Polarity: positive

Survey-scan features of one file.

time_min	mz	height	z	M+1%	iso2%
29.14	241.216	1.9e5	-	-	-
29.14	1496.644	1.8e5	-	-	-
29.14	189.637	1.6e5	-	-	-
29.20	420.319	7.8e5	-	-	-
29.20	539.856	3.7e5	-	-	-
29.20	227.663	2.1e5	-	-	-
29.20	178.129	1.9e5	-	-	-
29.20	197.014	1.9e5	-	-	-
29.20	107.541	1.6e5	-	-	-
29.25	188.054	5.3e5	-	-	-
29.25	284.911	4.9e5	-	-	-
29.25	139.988	4.3e5	-	-	-
29.25	321.206	3.0e5	-	-	-
29.25	160.949	1.7e5	-	-	-
29.30	225.161	2.4e5	-	-	-
29.30	373.787	2.1e5	-	-	-
29.30	135.102	1.6e5	-	-	-
29.30	219.174	1.6e5	-	-	-
29.30	174.021	1.5e5	-	-	-
29.35	419.087	7.1e5	-	-	-
29.35	216.653	7.0e5	2	33	-
29.35	378.264	5.1e5	-	-	-
29.35	203.085	2.9e5	-	-	-
29.35	140.996	2.8e5	-	-	-
29.35	215.125	2.4e5	-	-	-
29.41	392.280	7.7e5	-	-	-
29.41	383.219	6.0e5	-	-	-
29.41	157.083	4.3e5	-	-	-
29.41	179.070	3.3e5	-	-	-
29.41	203.081	2.4e5	-	-	-
29.41	199.144	1.5e5	-	-	-
29.46	128.132	7.7e5	-	-	-
29.46	229.097	5.0e5	-	-	-
29.46	228.161	3.6e5	-	-	-
29.46	182.985	3.5e5	-	-	-
29.46	113.060	1.7e5	-	-	-
29.51	286.906	3.3e5	-	-	-
29.51	226.159	2.4e5	-	-	-
29.51	219.986	1.6e5	-	-	-
29.51	168.051	1.5e5	-	-	-
29.56	207.159	7.8e5	-	-	-
29.56	539.355	6.3e5	2	65	-
29.56	383.254	4.6e5	2	34	-
29.56	146.980	2.6e5	-	-	-
29.56	237.221	1.8e5	-	-	-
29.56	223.988	1.7e5	-	-	-
29.61	301.141	3.1e5	-	-	-
29.61	113.964	1.4e5	-	-	-
29.67	510.404	3.5e5	-	-	-
29.67	219.657	1.8e5	-	-	-
